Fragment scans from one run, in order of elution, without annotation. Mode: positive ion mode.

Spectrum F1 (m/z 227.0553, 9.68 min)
88.0325[5]
126.0912[57]
227.0555[100]

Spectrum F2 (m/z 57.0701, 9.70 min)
53.0025[100]

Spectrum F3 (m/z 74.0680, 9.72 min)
51.9621[5]
56.0497[28]
56.0578[100]
57.0339[10]
59.5213[26]
65.0499[5]
68.5264[15]
69.0269[7]
71.0290[25]
74.0681[22]

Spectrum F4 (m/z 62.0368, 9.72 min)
59.5212[15]
62.0368[100]

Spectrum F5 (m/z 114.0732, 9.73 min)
69.0699[20]
72.0807[4]
72.9371[100]
73.0467[21]
90.9476[66]
91.0573[82]
108.9582[19]

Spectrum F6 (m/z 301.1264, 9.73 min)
50.0596[4]
67.1002[4]
108.0555[13]
119.0488[15]
160.1347[4]
266.1377[6]
301.1255[100]

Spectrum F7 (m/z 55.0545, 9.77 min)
51.0233[2]
53.0025[19]
53.0389[43]
55.0545[100]

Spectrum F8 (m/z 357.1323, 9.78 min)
190.0749[7]
198.0440[5]
208.0852[5]
216.0538[48]
234.0644[100]
252.0749[7]
283.1302[5]
301.1428[8]
329.1375[7]
357.1325[27]

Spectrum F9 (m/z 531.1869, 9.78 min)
71.0549[6]
202.0164[8]
219.0194[11]
231.0422[9]
232.0498[100]
282.1020[69]
285.0525[60]
300.1116[54]
303.0629[21]
372.0961[42]

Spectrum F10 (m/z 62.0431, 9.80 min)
59.5213[5]
62.0431[100]

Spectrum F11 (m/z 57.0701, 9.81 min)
53.0025[100]

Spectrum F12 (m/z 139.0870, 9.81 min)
55.9345[4]
56.9425[12]
56.9650[36]
72.9370[22]
90.9476[11]
113.9635[27]
116.9720[6]
121.0284[5]
131.9741[16]
139.0870[100]

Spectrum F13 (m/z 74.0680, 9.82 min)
54.0421[8]
56.0498[16]
56.0578[100]
57.0337[10]
59.5213[35]
60.0218[6]
60.5201[8]
68.5264[15]
71.0291[22]
74.0679[31]

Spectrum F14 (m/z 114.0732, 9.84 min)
69.0699[37]
72.0808[5]
72.9370[100]
73.0467[22]
90.9476[66]
91.0572[89]
108.9581[17]

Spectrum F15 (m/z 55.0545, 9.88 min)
51.0233[2]
53.0025[18]
53.0389[36]
55.0545[100]

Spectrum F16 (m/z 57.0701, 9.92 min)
53.0025[100]

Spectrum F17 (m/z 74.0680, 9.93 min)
54.0421[6]
56.0496[24]
56.0578[100]
57.0336[9]
59.5213[30]
60.0217[10]
68.5264[17]
71.0289[19]
74.0681[25]

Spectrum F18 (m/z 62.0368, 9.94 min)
55.1640[4]
59.5214[5]
62.0369[100]

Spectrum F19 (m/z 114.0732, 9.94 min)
71.0291[3]
72.0807[4]
72.9371[100]
73.0467[25]
90.9476[64]
91.0572[99]
108.9582[18]

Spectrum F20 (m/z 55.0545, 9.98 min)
51.0233[2]
53.0025[20]
53.0389[38]
55.0545[100]

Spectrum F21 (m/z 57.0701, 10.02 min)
53.0025[100]

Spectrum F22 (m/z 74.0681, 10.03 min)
54.0421[5]
56.0497[21]
56.0579[100]
57.0338[9]
59.5213[23]
60.5201[14]
68.5265[16]
71.0291[14]
74.0680[30]

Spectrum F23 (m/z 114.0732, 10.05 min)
71.0291[4]
72.0808[4]
72.9371[88]
73.0468[28]
90.9476[54]
91.0573[100]
108.9581[16]

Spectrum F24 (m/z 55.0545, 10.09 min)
51.0233[2]
53.0025[18]
53.0389[37]
55.0545[100]

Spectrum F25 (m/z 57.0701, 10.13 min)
53.0025[100]

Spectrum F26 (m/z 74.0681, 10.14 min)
56.0497[24]
56.0578[100]
57.0338[13]
59.5213[26]
60.0216[9]
68.5265[31]
71.0291[20]
72.0279[7]

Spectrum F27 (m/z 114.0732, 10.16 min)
71.0291[7]
72.0809[4]
72.9371[83]
73.0467[24]
80.0342[3]
90.9476[55]
91.0573[100]
108.9582[13]

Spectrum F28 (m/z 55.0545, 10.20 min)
51.0233[2]
53.0026[20]
53.0389[39]
55.0545[100]

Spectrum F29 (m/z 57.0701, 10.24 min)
53.0025[100]

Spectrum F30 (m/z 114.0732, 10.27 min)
71.0291[5]
72.0808[4]
72.9371[67]
73.0468[23]
90.9476[45]
91.0573[100]
108.9582[13]

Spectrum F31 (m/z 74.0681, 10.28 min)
56.0498[30]
56.0579[100]
57.0337[14]
57.0449[7]
58.9798[6]
59.5213[37]
60.5201[13]
68.5264[15]
71.0291[23]
74.0681[28]

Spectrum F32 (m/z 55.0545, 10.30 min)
51.0232[2]
53.0025[18]
53.0389[40]
55.0545[100]

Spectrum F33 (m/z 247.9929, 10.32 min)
55.0545[4]
69.0700[4]
86.0963[7]
94.0652[4]
184.0731[100]
219.9920[4]
238.2158[13]

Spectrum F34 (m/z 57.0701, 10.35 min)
53.0025[100]

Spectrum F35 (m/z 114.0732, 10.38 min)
71.0292[3]
72.0807[4]
72.9371[66]
73.0467[25]
90.9476[45]
91.0573[100]
108.9582[11]

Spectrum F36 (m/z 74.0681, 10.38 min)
56.0497[26]
56.0578[100]
57.0338[14]
59.5213[36]
68.5265[28]
71.0201[6]
71.0292[15]
74.0681[21]

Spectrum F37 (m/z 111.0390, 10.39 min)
55.0545[13]
56.9650[5]
57.9349[3]
69.0700[3]
83.0492[4]
88.0041[55]
97.0094[100]
101.1028[3]
106.0039[3]
106.0147[18]

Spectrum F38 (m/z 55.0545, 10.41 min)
51.0233[2]
53.0025[20]
53.0389[37]
55.0545[100]

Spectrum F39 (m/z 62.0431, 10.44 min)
59.5213[10]
62.0432[100]

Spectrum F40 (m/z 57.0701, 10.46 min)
53.0025[100]

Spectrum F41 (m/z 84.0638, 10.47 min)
56.0498[100]

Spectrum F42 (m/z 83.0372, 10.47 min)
55.0545[57]
58.9981[7]
59.9988[7]
60.0217[12]
69.0269[7]
71.0291[100]
72.0279[32]
78.0092[7]
80.0343[43]
81.0329[14]

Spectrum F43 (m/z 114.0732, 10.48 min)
71.0291[5]
72.0808[4]
72.9371[67]
73.0468[24]
90.9476[42]
91.0573[100]
108.9582[10]

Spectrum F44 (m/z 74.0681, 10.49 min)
56.0497[18]
56.0579[100]
57.0337[10]
57.0449[8]
58.9979[8]
59.5213[41]
60.0215[8]
68.5264[26]
71.0291[26]
74.0680[21]

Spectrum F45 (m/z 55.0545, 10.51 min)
51.0234[2]
53.0025[19]
53.0389[39]
55.0545[100]

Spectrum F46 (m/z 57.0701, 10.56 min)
53.0026[100]

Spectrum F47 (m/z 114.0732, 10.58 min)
71.0291[4]
72.0807[4]
72.9371[59]
73.0467[25]
90.9476[39]
91.0572[100]
108.9581[9]

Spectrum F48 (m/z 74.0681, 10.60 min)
56.0497[18]
56.0578[100]
57.0337[12]
57.0452[5]
59.5212[32]
68.5264[30]
69.0268[11]
69.5250[9]
71.0291[19]
74.0680[24]

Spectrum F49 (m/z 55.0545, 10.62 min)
51.0231[1]
53.0025[19]
53.0389[37]
55.0545[100]

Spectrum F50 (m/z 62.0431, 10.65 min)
51.9295[4]
52.4196[4]
59.5213[10]
62.0432[100]

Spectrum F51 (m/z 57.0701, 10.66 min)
53.0025[100]

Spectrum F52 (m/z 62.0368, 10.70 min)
59.5213[13]
62.0369[100]

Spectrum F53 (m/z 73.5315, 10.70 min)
53.0391[5]
55.0545[100]
56.0579[7]
59.5214[4]
61.0107[4]
62.9898[4]
68.5264[3]

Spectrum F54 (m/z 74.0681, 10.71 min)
56.0497[28]
56.0579[100]
57.0337[11]
59.5212[27]
60.0216[8]
60.5200[11]
68.5265[24]
69.5252[9]
71.0291[12]
74.0681[24]

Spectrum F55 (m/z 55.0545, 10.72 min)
51.0233[2]
53.0025[19]
53.0389[35]
55.0545[100]

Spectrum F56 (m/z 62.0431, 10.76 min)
50.3490[4]
51.6136[4]
59.5212[6]
62.0432[100]

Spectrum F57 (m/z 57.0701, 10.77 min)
53.0025[100]

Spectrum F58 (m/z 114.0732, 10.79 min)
71.0291[8]
72.9371[48]
73.0467[24]
80.0344[3]
90.9476[31]
91.0573[100]
108.9582[9]

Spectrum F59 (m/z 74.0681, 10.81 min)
56.0498[29]
56.0578[100]
57.0337[15]
59.5213[26]
60.5200[9]
68.5264[19]
71.0290[14]
74.0681[22]

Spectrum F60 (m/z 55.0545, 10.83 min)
51.0233[1]
53.0025[17]
53.0389[35]
55.0545[100]

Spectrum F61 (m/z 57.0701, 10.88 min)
53.0025[100]

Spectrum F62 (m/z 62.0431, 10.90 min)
54.1809[4]
56.1329[3]
59.5212[6]
59.7140[4]
62.0432[100]

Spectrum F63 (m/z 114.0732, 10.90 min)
71.0290[6]
72.0807[3]
72.9370[51]
73.0467[23]
90.9475[29]
91.0572[100]
108.9580[7]

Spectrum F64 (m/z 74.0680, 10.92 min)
56.0497[25]
56.0578[100]
59.5213[29]
60.0218[9]
60.5200[12]
68.5264[22]
69.5252[11]
71.0291[21]
71.5296[10]
74.0680[21]

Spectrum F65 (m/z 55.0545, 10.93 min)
51.0233[2]
53.0025[19]
53.0389[38]
55.0545[100]

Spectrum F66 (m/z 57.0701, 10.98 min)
53.0025[100]

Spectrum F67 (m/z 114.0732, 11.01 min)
71.0291[7]
72.0808[4]
72.9371[60]
73.0467[25]
80.0343[3]
90.9475[40]
91.0572[100]
108.9582[10]

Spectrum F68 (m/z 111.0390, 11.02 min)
55.0545[7]
56.9651[4]
69.0697[4]
83.0488[3]
83.0605[4]
88.0041[62]
93.0695[3]
97.0094[100]
106.0148[15]
109.0276[5]

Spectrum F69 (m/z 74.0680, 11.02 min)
53.9208[5]
56.0497[22]
56.0579[100]
57.0339[8]
59.5213[39]
68.5264[24]
69.0266[7]
71.0290[18]
72.0277[10]
74.0680[21]

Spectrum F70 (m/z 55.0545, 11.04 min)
53.0025[19]
53.0389[40]
55.0545[100]

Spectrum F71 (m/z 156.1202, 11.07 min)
72.9372[16]
77.0416[13]
90.9477[10]
105.0729[100]
113.9634[15]
114.9654[21]
131.9741[17]
132.9583[9]
132.9764[13]
133.1043[27]

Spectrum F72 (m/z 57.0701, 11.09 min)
53.0025[100]

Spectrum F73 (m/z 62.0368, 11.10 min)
59.5214[11]
59.6156[5]
62.0368[100]

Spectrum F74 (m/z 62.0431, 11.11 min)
56.4501[3]
59.5212[7]
62.0431[100]

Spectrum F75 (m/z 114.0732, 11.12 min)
69.0700[3]
71.0291[15]
72.0808[7]
72.9371[100]
73.0467[23]
80.0343[6]
90.9476[63]
91.0010[4]
91.0573[100]
108.9582[14]

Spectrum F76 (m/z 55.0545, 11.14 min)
51.0233[1]
53.0025[19]
53.0389[38]
55.0545[100]

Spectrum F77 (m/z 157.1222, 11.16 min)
74.9308[6]
74.9375[26]
92.9481[15]
110.9585[3]
115.9640[100]
133.9747[42]

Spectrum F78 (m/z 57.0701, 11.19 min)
53.0025[100]

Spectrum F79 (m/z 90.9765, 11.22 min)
50.0154[16]
56.9650[100]
64.0184[4]
65.0387[16]
77.0127[11]
79.0178[4]
88.0041[9]
88.0230[11]

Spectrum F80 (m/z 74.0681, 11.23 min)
56.0498[22]
56.0579[100]
57.0336[10]
58.9981[7]
59.5213[38]
60.0217[8]
68.5264[27]
69.0270[13]
71.0292[12]
74.0681[25]

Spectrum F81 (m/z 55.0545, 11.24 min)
53.0025[21]
53.0389[37]
55.0545[100]

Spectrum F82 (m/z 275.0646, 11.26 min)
97.0500[3]
121.8853[5]
189.0281[6]
201.0478[5]
219.0650[9]
229.0442[18]
257.0384[9]
275.0653[100]

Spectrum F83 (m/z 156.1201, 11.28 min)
72.9370[13]
90.9476[10]
92.0813[7]
105.0729[100]
113.9635[14]
114.9655[10]
131.9742[8]
132.9776[10]
133.1045[40]
150.9681[8]

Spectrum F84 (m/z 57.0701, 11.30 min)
53.0026[100]

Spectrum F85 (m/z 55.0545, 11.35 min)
51.0233[1]
53.0025[18]
53.0389[34]
55.0545[100]

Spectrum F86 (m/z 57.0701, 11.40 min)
53.0025[100]

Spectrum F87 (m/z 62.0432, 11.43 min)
59.5214[5]
62.0432[100]

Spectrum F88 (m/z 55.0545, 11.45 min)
53.0025[23]
53.0389[40]
55.0545[100]

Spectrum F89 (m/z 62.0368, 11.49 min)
50.0935[5]
59.5212[8]
62.0368[100]

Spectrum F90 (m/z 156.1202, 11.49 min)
72.9370[11]
77.0418[10]
90.9476[8]
105.0729[100]
113.9637[12]
114.9653[13]
128.0075[7]
131.9741[6]
132.9763[9]
133.1042[35]

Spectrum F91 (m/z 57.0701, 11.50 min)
53.0025[100]

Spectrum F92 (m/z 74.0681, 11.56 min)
56.0498[18]
56.0579[100]
57.0339[13]
59.5214[41]
60.0217[11]
68.5264[26]
71.0291[18]
74.0682[25]

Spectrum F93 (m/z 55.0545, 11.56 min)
51.0233[2]
53.0025[20]
53.0389[38]
55.0545[100]

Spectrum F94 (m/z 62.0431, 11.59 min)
54.1988[4]
58.3705[4]
59.5212[6]
62.0432[100]

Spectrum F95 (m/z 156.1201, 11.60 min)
72.9370[10]
73.9375[8]
77.0417[11]
90.9476[10]
91.9480[6]
105.0729[100]
113.9632[10]
114.9654[9]
131.9740[11]
133.1041[34]

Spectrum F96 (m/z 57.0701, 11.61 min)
53.0024[100]

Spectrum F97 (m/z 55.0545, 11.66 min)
51.0232[1]
53.0025[17]
53.0389[36]
55.0545[100]

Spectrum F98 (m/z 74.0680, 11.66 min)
56.0497[34]
56.0579[100]
57.0338[13]
59.5213[40]
60.0225[7]
68.5264[35]
69.5253[12]
71.0291[25]
72.0280[7]
74.0681[23]

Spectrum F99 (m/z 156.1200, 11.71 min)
72.9369[10]
77.0416[8]
90.9475[6]
105.0729[100]
113.9635[13]
114.9645[9]
123.0832[7]
131.9740[8]
132.9751[9]
133.1043[44]

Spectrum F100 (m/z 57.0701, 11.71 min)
53.0025[100]

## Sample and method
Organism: Homo sapiens
Material: serum
Method: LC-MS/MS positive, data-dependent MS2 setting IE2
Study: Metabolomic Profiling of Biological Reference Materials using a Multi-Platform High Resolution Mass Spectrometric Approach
